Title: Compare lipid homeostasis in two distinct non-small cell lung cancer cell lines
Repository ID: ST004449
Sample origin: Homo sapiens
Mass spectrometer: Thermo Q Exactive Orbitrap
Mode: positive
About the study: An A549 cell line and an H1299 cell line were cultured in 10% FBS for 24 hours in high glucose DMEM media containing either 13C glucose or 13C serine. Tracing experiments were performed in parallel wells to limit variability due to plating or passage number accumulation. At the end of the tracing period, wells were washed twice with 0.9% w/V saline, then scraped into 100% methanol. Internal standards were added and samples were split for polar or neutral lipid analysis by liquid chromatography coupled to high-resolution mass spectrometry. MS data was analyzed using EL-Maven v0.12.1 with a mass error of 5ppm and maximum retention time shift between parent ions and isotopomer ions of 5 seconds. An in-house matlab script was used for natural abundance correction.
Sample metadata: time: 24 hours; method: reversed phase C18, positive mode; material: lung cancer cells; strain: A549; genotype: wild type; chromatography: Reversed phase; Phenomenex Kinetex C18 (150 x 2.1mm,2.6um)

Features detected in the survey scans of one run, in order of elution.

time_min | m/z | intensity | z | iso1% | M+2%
11.55 | 1494.1155 | 1.5e6 | - | - | -
11.55 | 692.5127 | 1.3e6 | - | - | -
11.55 | 518.4481 | 9.5e5 | - | - | -
11.55 | 822.5237 | 9.0e5 | - | - | -
11.55 | 762.6520 | 8.7e5 | - | - | -
11.55 | 839.5107 | 8.1e5 | - | - | -
11.55 | 827.5436 | 5.1e5 | - | - | -
11.55 | 823.5871 | 3.3e5 | - | - | -
11.56 | 568.5285 | 2.6e6 | 1 | 46 | -
11.56 | 918.5402 | 8.0e5 | - | - | -
11.56 | 1501.3868 | 5.0e5 | - | - | -
11.57 | 513.5361 | 2.9e6 | 1 | 36 | -
11.57 | 838.5823 | 1.0e6 | - | - | -
11.57 | 531.5468 | 8.5e5 | - | - | -
11.57 | 769.0472 | 5.7e5 | - | - | -
11.57 | 673.5472 | 4.3e5 | - | - | -
11.57 | 835.5280 | 3.7e5 | - | - | -
11.57 | 321.2273 | 2.4e5 | - | - | -
11.59 | 841.5918 | 2.3e6 | 1 | 37 | 62
11.59 | 839.5870 | 2.0e6 | 1 | 70 | -
11.59 | 657.5793 | 1.6e6 | 1 | 64 | -
11.59 | 662.5971 | 1.3e6 | 1 | 42 | -
11.59 | 825.6311 | 1.1e6 | - | - | -
11.59 | 841.5185 | 1.1e6 | - | - | -
11.59 | 659.5876 | 1.0e6 | - | - | -
11.59 | 837.5805 | 9.8e5 | - | - | -
11.59 | 782.0547 | 8.5e5 | - | - | -
11.59 | 1538.1123 | 7.0e5 | - | - | -
11.59 | 664.6041 | 6.9e5 | - | - | -
11.59 | 292.1021 | 4.0e5 | - | - | -
11.60 | 661.3912 | 1.2e6 | 1 | 62 | -
11.60 | 660.5897 | 1.1e6 | 1 | 69 | -
11.60 | 1515.1072 | 9.2e5 | - | - | -
11.62 | 773.5478 | 3.4e6 | 1 | 78 | -
11.62 | 734.5986 | 3.0e6 | - | - | -
11.62 | 779.5719 | 2.8e6 | - | - | -
11.62 | 789.5143 | 2.7e6 | 1 | 42 | -
11.62 | 772.5443 | 2.0e6 | - | - | -
11.62 | 786.5069 | 1.8e6 | 1 | 51 | -
11.62 | 799.5409 | 1.5e6 | 1 | 47 | -
11.62 | 771.5382 | 1.4e6 | - | - | -
11.62 | 797.5341 | 1.3e6 | 1 | 55 | -
11.62 | 463.3311 | 6.2e5 | - | - | -
11.62 | 840.5102 | 5.4e5 | - | - | -
11.62 | 781.0501 | 4.6e5 | - | - | -
11.62 | 866.5259 | 4.3e5 | - | - | -
11.62 | 707.5665 | 4.0e5 | - | - | -
11.62 | 939.5924 | 3.6e5 | - | - | -
11.62 | 303.2163 | 3.0e5 | - | - | -
11.63 | 726.5731 | 2.5e6 | - | - | -
11.63 | 693.6865 | 1.2e6 | - | - | -
11.63 | 704.5539 | 1.2e6 | - | - | -
11.63 | 578.5131 | 1.0e6 | - | - | -
11.63 | 1539.1165 | 5.4e5 | - | - | -
11.63 | 842.5202 | 5.4e5 | 1 | 82 | -
11.63 | 793.0504 | 4.6e5 | - | - | -
11.64 | 735.6007 | 2.3e6 | - | - | -
11.64 | 865.5639 | 2.2e6 | 1 | 57 | -
11.64 | 1541.1282 | 2.2e6 | 1 | 55 | 93
11.64 | 731.5414 | 1.9e6 | - | - | -
11.64 | 886.5535 | 1.4e6 | 1 | 55 | -
11.64 | 1527.1632 | 1.3e6 | 1 | 57 | 69
11.64 | 729.5336 | 1.3e6 | - | - | -
11.64 | 1517.1272 | 1.3e6 | 1 | 88 | -
11.64 | 824.5339 | 9.1e5 | - | - | -
11.64 | 1577.1754 | 9.1e5 | 1 | 94 | 90
11.64 | 890.5675 | 8.0e5 | - | - | -
11.64 | 832.6630 | 7.7e5 | - | - | -
11.64 | 1526.1679 | 7.6e5 | - | - | -
11.64 | 889.5648 | 7.6e5 | - | - | -
11.64 | 855.6586 | 7.1e5 | 1 | 66 | -
11.64 | 834.6679 | 6.9e5 | - | - | -
11.64 | 1562.1047 | 5.7e5 | - | - | -
11.64 | 874.5941 | 4.5e5 | - | - | -
11.65 | 713.6543 | 2.7e6 | 1 | 61 | -
11.65 | 747.5035 | 2.6e6 | 1 | 31 | -
11.65 | 862.5533 | 2.4e6 | 1 | 60 | 26
11.65 | 700.5793 | 1.8e6 | - | - | -
11.65 | 1519.1381 | 1.7e6 | 1 | 109 | 66
11.65 | 575.5025 | 1.4e6 | 1 | 45 | -
11.65 | 796.5254 | 1.3e6 | - | - | -
11.65 | 1540.1262 | 1.2e6 | - | - | -
11.65 | 730.5366 | 1.1e6 | - | - | -
11.65 | 1550.1633 | 1.1e6 | 1 | 122 | 97
11.65 | 1564.1259 | 9.7e5 | 1 | 108 | -
11.65 | 831.6562 | 8.6e5 | - | - | -
11.65 | 581.4915 | 6.4e5 | - | - | -
11.65 | 871.5841 | 5.4e5 | - | - | -
11.65 | 783.0585 | 4.9e5 | - | - | -
11.65 | 714.5884 | 4.0e5 | - | - | -
11.65 | 713.6243 | 3.5e5 | - | - | -
11.65 | 872.5403 | 3.4e5 | - | - | -
11.67 | 746.5417 | 3.4e6 | - | - | -
11.67 | 781.6462 | 1.9e6 | - | - | -
11.67 | 721.5356 | 1.9e6 | - | - | -
11.67 | 712.5223 | 1.4e6 | - | - | -
11.67 | 599.5022 | 1.3e6 | - | - | -
11.67 | 820.5250 | 8.9e5 | - | - | -
11.67 | 602.5119 | 8.7e5 | - | - | -
11.67 | 672.4956 | 7.6e5 | - | - | -
11.67 | 586.4369 | 6.3e5 | - | - | -
11.67 | 860.5901 | 5.0e5 | - | - | -
11.67 | 873.5902 | 4.5e5 | - | - | -
11.67 | 1533.1888 | 3.8e5 | - | - | -
11.68 | 696.5660 | 2.0e6 | 1 | 52 | 108
11.68 | 727.5587 | 1.5e6 | - | - | -
11.68 | 728.5594 | 1.3e6 | - | - | -
11.68 | 862.5091 | 6.5e5 | - | - | -
11.68 | 875.5984 | 6.2e5 | - | - | -
11.68 | 474.4146 | 4.5e5 | - | - | -
11.68 | 677.5821 | 4.4e5 | - | - | -
11.68 | 784.0606 | 4.3e5 | - | - | -
11.68 | 413.2656 | 2.9e5 | - | - | -
11.69 | 713.5217 | 1.9e6 | - | - | -
11.69 | 729.5640 | 1.2e6 | - | - | -
11.69 | 1506.9001 | 1.1e6 | 1 | 105 | 56
11.69 | 838.5087 | 1.0e6 | - | - | -
11.69 | 1072.3064 | 9.4e5 | 1 | 95 | 104
11.69 | 846.6286 | 8.4e5 | - | - | -
11.69 | 887.6155 | 4.6e5 | - | - | -
11.69 | 1507.9943 | 4.1e5 | - | - | -
11.71 | 1484.9180 | 2.9e6 | 1 | 85 | 41
11.71 | 720.5330 | 1.8e6 | - | - | -
11.71 | 699.5770 | 1.6e6 | - | - | -
11.71 | 662.4990 | 1.0e6 | 1 | 35 | -
11.71 | 847.6314 | 8.9e5 | - | - | -
11.71 | 744.9480 | 8.1e5 | 2 | 90 | -
11.71 | 865.5240 | 5.9e5 | - | - | -
11.71 | 1505.9849 | 5.8e5 | - | - | -
11.71 | 885.6075 | 4.8e5 | - | - | -
11.71 | 744.6712 | 4.4e5 | - | - | -
11.71 | 753.9533 | 4.3e5 | - | - | -
11.71 | 660.2730 | 4.1e5 | - | - | -
11.71 | 364.2557 | 3.9e5 | - | - | -
11.71 | 433.2975 | 3.7e5 | - | - | -
11.71 | 828.6531 | 3.6e5 | - | - | -
11.72 | 655.3172 | 2.6e6 | - | - | -
11.72 | 695.5676 | 2.1e6 | - | - | -
11.72 | 701.5860 | 2.0e6 | - | - | -
11.72 | 702.5888 | 1.6e6 | - | - | -
11.72 | 714.5411 | 1.4e6 | 1 | 44 | -
11.72 | 839.6041 | 1.2e6 | - | - | -
11.72 | 730.5705 | 1.1e6 | 1 | 73 | -
11.72 | 1037.9977 | 1.0e6 | - | - | -
11.72 | 500.4379 | 1.0e6 | - | - | -
11.72 | 709.6160 | 8.7e5 | - | - | -
11.72 | 882.5985 | 7.6e5 | 1 | 50 | -
11.72 | 1022.9555 | 5.2e5 | - | - | -
11.72 | 868.5346 | 5.0e5 | - | - | -
11.72 | 366.1388 | 4.2e5 | - | - | -
11.72 | 648.6286 | 3.8e5 | - | - | -
11.74 | 679.3736 | 3.4e6 | 1 | 31 | -
11.74 | 815.5250 | 2.5e6 | 1 | 44 | 24
11.74 | 703.5954 | 1.6e6 | - | - | -
11.74 | 704.6011 | 1.3e6 | - | - | -
11.74 | 490.4169 | 7.9e5 | - | - | -
11.74 | 849.5455 | 6.9e5 | - | - | -
11.74 | 711.6222 | 6.0e5 | - | - | -
11.74 | 684.3302 | 5.1e5 | - | - | -
11.74 | 715.6333 | 4.9e5 | - | - | -
11.74 | 1499.9654 | 3.5e5 | - | - | -
11.74 | 371.3148 | 2.9e5 | - | - | -
11.75 | 850.5530 | 1.3e6 | 1 | 63 | -
11.75 | 965.8623 | 8.1e5 | 1 | 59 | -
11.75 | 824.5951 | 5.1e5 | - | - | -
11.76 | 825.6403 | 2.3e6 | 1 | 41 | -
11.76 | 707.5317 | 2.2e6 | 1 | 47 | 28
11.76 | 499.4349 | 2.2e6 | - | - | -
11.76 | 711.5669 | 1.7e6 | 1 | 44 | -
11.76 | 841.6094 | 1.2e6 | 1 | 81 | 103
11.76 | 1021.8306 | 8.6e5 | 1 | 69 | -
11.76 | 915.5815 | 8.1e5 | - | - | -
11.76 | 773.5181 | 7.7e5 | - | - | -
11.76 | 891.5352 | 7.7e5 | - | - | -
11.76 | 853.5625 | 7.7e5 | - | - | -
11.76 | 888.5252 | 7.6e5 | 1 | 49 | -
11.76 | 826.5094 | 6.9e5 | - | - | -
11.76 | 814.5157 | 6.3e5 | - | - | -
11.76 | 803.5763 | 5.9e5 | - | - | -
11.76 | 720.4929 | 5.5e5 | - | - | -
11.76 | 729.5145 | 4.4e5 | - | - | -
11.76 | 795.7251 | 3.8e5 | - | - | -
11.76 | 684.6109 | 3.5e5 | - | - | -
11.77 | 698.5106 | 2.8e6 | 1 | 40 | 18
11.77 | 775.5673 | 2.3e6 | - | - | -
11.77 | 912.5690 | 1.2e6 | 1 | 62 | -
11.77 | 801.5657 | 9.8e5 | 1 | 61 | -
11.77 | 1041.9259 | 7.4e5 | - | - | -
11.77 | 846.5390 | 7.1e5 | - | - | -
11.77 | 867.6333 | 6.4e5 | 1 | 73 | -
11.77 | 799.5592 | 4.0e5 | - | - | -
11.79 | 776.5734 | 2.6e6 | - | - | -
11.79 | 625.5180 | 2.0e6 | 1 | 55 | -
11.79 | 628.5277 | 1.3e6 | - | - | -
11.79 | 701.5205 | 6.6e5 | - | - | -
11.79 | 726.5023 | 5.9e5 | - | - | -
11.79 | 1557.0643 | 4.0e5 | - | - | -
11.79 | 798.5559 | 3.8e5 | - | - | -
11.80 | 781.5916 | 3.3e6 | - | - | -
11.80 | 719.6046 | 3.1e6 | 1 | 48 | 19
11.80 | 810.5038 | 1.8e6 | - | - | -
11.80 | 813.5141 | 1.6e6 | - | - | -
11.80 | 888.5680 | 1.0e6 | - | - | -
11.80 | 825.5499 | 7.5e5 | - | - | -
11.80 | 863.6168 | 6.4e5 | - | - | -
11.80 | 880.5808 | 6.3e5 | 1 | 62 | -
11.80 | 870.6441 | 6.3e5 | - | - | -
11.80 | 891.5794 | 6.0e5 | - | - | -
11.80 | 867.5339 | 5.8e5 | - | - | -
11.80 | 1575.1024 | 5.4e5 | - | - | -
11.80 | 1536.0713 | 4.9e5 | 1 | 94 | -
11.80 | 807.5021 | 4.0e5 | - | - | -
11.80 | 829.5169 | 4.0e5 | - | - | -
11.80 | 1512.0788 | 3.6e5 | - | - | -
11.81 | 764.5196 | 3.2e6 | - | - | -
11.81 | 696.4934 | 2.9e6 | 1 | 43 | -
11.81 | 858.5996 | 2.6e6 | - | - | -
11.81 | 736.5280 | 2.0e6 | 1 | 47 | -
11.81 | 736.9498 | 1.7e6 | 2 | 84 | -
11.81 | 861.6072 | 1.4e6 | 1 | 40 | -
11.81 | 522.5966 | 1.2e6 | 1 | 37 | -
11.81 | 783.6003 | 1.2e6 | - | - | -
11.81 | 685.5467 | 9.0e5 | 1 | 64 | -
11.81 | 683.5412 | 7.7e5 | - | - | -
11.81 | 864.5231 | 6.6e5 | - | - | -
11.81 | 1510.9736 | 6.4e5 | 1 | 104 | 89
11.81 | 1530.0377 | 5.3e5 | - | - | -
11.81 | 682.5384 | 5.2e5 | - | - | -
11.81 | 650.6432 | 4.4e5 | - | - | -
11.81 | 768.4394 | 4.3e5 | - | - | -
11.81 | 604.5295 | 4.1e5 | - | - | -
11.81 | 533.4919 | 4.1e5 | - | - | -
11.81 | 1502.9461 | 3.9e5 | - | - | -
11.83 | 544.4564 | 2.8e6 | 1 | 32 | -
11.83 | 780.5880 | 2.8e6 | - | - | -
11.83 | 725.9597 | 2.6e6 | 2 | 77 | -
11.83 | 677.5213 | 2.5e6 | 1 | 39 | 24
11.83 | 745.9551 | 2.2e6 | 1 | 35 | -
11.83 | 756.9477 | 1.7e6 | 2 | 73 | -
11.83 | 274.0916 | 1.6e6 | - | - | -
11.83 | 292.1021 | 1.5e6 | - | - | -
11.83 | 1177.8298 | 1.1e6 | 1 | 68 | -
11.83 | 794.6855 | 1.1e6 | - | - | -
11.83 | 1159.8187 | 1.0e6 | 1 | 74 | -
11.83 | 684.5432 | 7.8e5 | - | - | -
11.83 | 1518.0025 | 7.0e5 | - | - | -
11.83 | 1506.0493 | 6.9e5 | - | - | -
11.83 | 750.0167 | 6.6e5 | - | - | -
11.83 | 1451.9164 | 6.5e5 | - | - | -
11.83 | 303.1390 | 6.4e5 | - | - | -
11.83 | 1498.0201 | 6.3e5 | - | - | -
11.83 | 975.7526 | 6.2e5 | - | - | -
11.83 | 1493.0059 | 6.0e5 | - | - | -
11.83 | 1526.0231 | 5.7e5 | 1 | 86 | -
11.83 | 689.5616 | 5.6e5 | - | - | -
11.83 | 204.0864 | 5.4e5 | - | - | -
11.83 | 1495.0136 | 5.3e5 | 1 | 96 | -
11.83 | 209.0112 | 5.1e5 | - | - | -
11.83 | 986.7905 | 4.9e5 | - | - | -
11.83 | 956.7374 | 4.8e5 | - | - | -
11.83 | 819.2869 | 3.6e5 | - | - | -
11.83 | 657.2349 | 3.6e5 | - | - | -
11.83 | 869.5374 | 3.1e5 | - | - | -
11.84 | 1265.8441 | 1.8e6 | 1 | 71 | 27
11.84 | 764.6275 | 1.2e6 | - | - | -
11.84 | 765.6304 | 1.1e6 | - | - | -
11.84 | 632.6329 | 1.0e6 | 1 | 65 | -
11.84 | 747.6567 | 1.0e6 | - | - | -
11.84 | 907.8419 | 9.5e5 | 1 | 51 | -
11.84 | 1247.8337 | 8.8e5 | 1 | 103 | -
11.84 | 1520.0027 | 8.5e5 | 1 | 92 | 86
11.84 | 283.1217 | 5.9e5 | - | - | -
11.84 | 549.4115 | 5.0e5 | - | - | -
11.84 | 1500.0266 | 5.0e5 | 1 | 121 | -
11.84 | 285.1284 | 4.9e5 | - | - | -
11.84 | 680.5313 | 4.9e5 | - | - | -
11.84 | 767.6350 | 4.7e5 | - | - | -
11.84 | 1288.9200 | 3.7e5 | - | - | -
11.86 | 738.5402 | 3.4e6 | 1 | 57 | -
11.86 | 737.6261 | 2.8e6 | 1 | 54 | -
11.86 | 355.2833 | 6.1e5 | - | - | -
11.86 | 813.6963 | 5.1e5 | - | - | -
11.86 | 511.3963 | 4.7e5 | - | - | -
11.86 | 1494.9352 | 4.6e5 | 1 | 77 | -
11.86 | 383.3148 | 4.3e5 | - | - | -
11.87 | 859.5944 | 2.5e6 | 1 | 51 | -
11.87 | 856.5813 | 2.4e6 | - | - | -
11.87 | 728.6055 | 2.2e6 | - | - | -
11.87 | 725.5960 | 1.5e6 | - | - | -
11.87 | 974.7492 | 9.8e5 | - | - | -
11.87 | 1287.8277 | 6.2e5 | - | - | -
11.87 | 601.5188 | 5.7e5 | - | - | -
11.87 | 667.6167 | 4.5e5 | - | - | -
11.88 | 810.6795 | 2.1e6 | 1 | 50 | -
11.88 | 812.5454 | 1.7e6 | 1 | 57 | -
11.88 | 724.5892 | 1.4e6 | - | - | -
11.88 | 820.5815 | 1.3e6 | 1 | 73 | -
11.88 | 803.6486 | 1.2e6 | - | - | -
11.88 | 560.5008 | 1.1e6 | - | - | -
11.88 | 823.5922 | 9.3e5 | 1 | 75 | -
11.88 | 828.6904 | 8.3e5 | - | - | -
11.88 | 879.5800 | 6.3e5 | - | - | -
11.88 | 472.4064 | 6.0e5 | - | - | -
11.88 | 803.6005 | 5.8e5 | - | - | -
11.88 | 876.5697 | 5.6e5 | - | - | -
11.88 | 818.7138 | 5.1e5 | - | - | -
11.88 | 807.6109 | 4.7e5 | - | - | -
11.88 | 396.4191 | 3.9e5 | - | - | -
11.88 | 810.7520 | 3.9e5 | - | - | -
11.90 | 528.5347 | 1.6e6 | 1 | 45 | -
11.90 | 532.5484 | 1.4e6 | - | - | -
11.90 | 526.5285 | 1.0e6 | - | - | -
11.90 | 534.5549 | 9.5e5 | - | - | -
11.90 | 782.6188 | 8.3e5 | - | - | -
11.90 | 268.9977 | 6.5e5 | - | - | -
11.90 | 536.5615 | 5.9e5 | - | - | -
11.90 | 341.3040 | 4.7e5 | - | - | -
11.90 | 827.5518 | 4.7e5 | - | - | -
11.90 | 225.0599 | 4.3e5 | - | - | -
11.90 | 433.2975 | 3.1e5 | - | - | -
11.91 | 530.5414 | 1.7e6 | 1 | 40 | -
11.91 | 792.4910 | 1.4e6 | - | - | -
11.91 | 538.5193 | 9.0e5 | - | - | -
11.91 | 714.5891 | 7.5e5 | - | - | -
11.91 | 815.5512 | 6.6e5 | - | - | -
11.91 | 805.6551 | 5.0e5 | - | - | -
11.91 | 524.5212 | 4.9e5 | - | - | -
11.91 | 538.5684 | 4.6e5 | - | - | -
11.91 | 817.5467 | 4.1e5 | - | - | -
11.91 | 548.5529 | 3.9e5 | - | - | -
11.91 | 844.5733 | 3.8e5 | - | - | -
11.91 | 550.5587 | 3.5e5 | - | - | -
11.92 | 838.5554 | 1.4e6 | - | - | -
11.92 | 793.5653 | 1.1e6 | - | - | -
11.92 | 841.5639 | 9.2e5 | - | - | -
11.92 | 695.5312 | 7.4e5 | - | - | -
11.92 | 851.5969 | 6.8e5 | - | - | -
11.92 | 712.5272 | 4.8e5 | - | - | -
11.92 | 892.5838 | 4.8e5 | - | - | -
11.92 | 845.5761 | 3.7e5 | - | - | -
11.92 | 610.5177 | 3.0e5 | - | - | -
11.93 | 729.6099 | 2.9e6 | 1 | 67 | -
11.93 | 692.5222 | 2.4e6 | 1 | 47 | -
11.93 | 781.6371 | 2.4e6 | 1 | 47 | 48
11.93 | 727.6034 | 2.4e6 | - | - | -
11.93 | 687.5623 | 1.7e6 | 1 | 39 | -
11.93 | 779.5363 | 1.6e6 | - | - | -
11.93 | 778.5347 | 1.2e6 | - | - | -
11.93 | 793.5601 | 1.0e6 | - | - | -
11.93 | 981.8588 | 9.7e5 | 1 | 54 | -
11.93 | 607.5068 | 8.5e5 | - | - | -
11.93 | 842.5678 | 8.2e5 | - | - | -
11.93 | 846.5804 | 6.4e5 | 1 | 81 | 100
11.93 | 714.5020 | 5.9e5 | - | - | -
11.93 | 849.5921 | 5.9e5 | 1 | 79 | -
11.93 | 853.6031 | 5.7e5 | - | - | -
11.93 | 1488.1978 | 4.3e5 | - | - | -
11.93 | 572.4869 | 3.2e5 | - | - | -
11.95 | 818.5647 | 9.7e5 | 1 | 60 | -
11.95 | 804.6522 | 7.2e5 | - | - | -
11.95 | 1490.2009 | 5.4e5 | - | - | -
11.95 | 1484.1806 | 5.0e5 | 1 | 108 | 85
11.95 | 551.5025 | 3.6e5 | - | - | -
11.96 | 726.5987 | 1.9e6 | - | - | -
11.96 | 776.5187 | 1.4e6 | 1 | 74 | -
11.96 | 783.6215 | 1.4e6 | - | - | -
11.96 | 786.6300 | 8.4e5 | - | - | -
11.96 | 789.6402 | 7.9e5 | - | - | -
11.96 | 495.4395 | 7.0e5 | - | - | -
11.96 | 1477.1529 | 6.4e5 | - | - | -
11.96 | 1480.1655 | 6.4e5 | 1 | 141 | 106
11.96 | 1500.1417 | 4.4e5 | - | - | -
11.97 | 704.5603 | 2.2e6 | 1 | 45 | -
11.97 | 712.5686 | 1.4e6 | - | - | -
11.97 | 1483.0798 | 1.2e6 | - | - | -
11.97 | 1486.0941 | 1.0e6 | - | - | -
11.97 | 1480.0687 | 1.0e6 | 1 | 93 | 71
11.97 | 794.7220 | 8.2e5 | - | - | -
11.97 | 1491.1099 | 7.9e5 | - | - | -
11.97 | 917.7653 | 7.3e5 | - | - | -
11.97 | 1473.1420 | 6.8e5 | - | - | -
11.97 | 1505.1603 | 6.3e5 | - | - | -
11.97 | 1469.1285 | 5.6e5 | 1 | 116 | -
11.97 | 1503.1548 | 4.6e5 | - | - | -
11.97 | 867.6177 | 4.3e5 | - | - | -
11.99 | 1448.0467 | 3.3e6 | 1 | 104 | 62
11.99 | 845.6375 | 3.0e6 | 1 | 74 | -
11.99 | 364.2600 | 2.5e6 | - | - | -
11.99 | 487.2912 | 2.4e6 | - | - | -
11.99 | 843.6315 | 2.4e6 | - | - | -
11.99 | 484.2812 | 2.3e6 | 1 | 33 | -
11.99 | 844.6335 | 2.1e6 | - | - | -
11.99 | 1461.0939 | 2.0e6 | 1 | 64 | 64
11.99 | 586.5176 | 1.8e6 | 1 | 49 | -
11.99 | 1459.0880 | 1.7e6 | 1 | 61 | -
11.99 | 361.2724 | 1.4e6 | - | - | -
11.99 | 1470.0317 | 1.4e6 | 1 | 99 | 81
11.99 | 762.4827 | 1.2e6 | - | - | -
11.99 | 1813.4965 | 9.6e5 | 1 | 137 | -
11.99 | 668.6174 | 8.5e5 | - | - | -
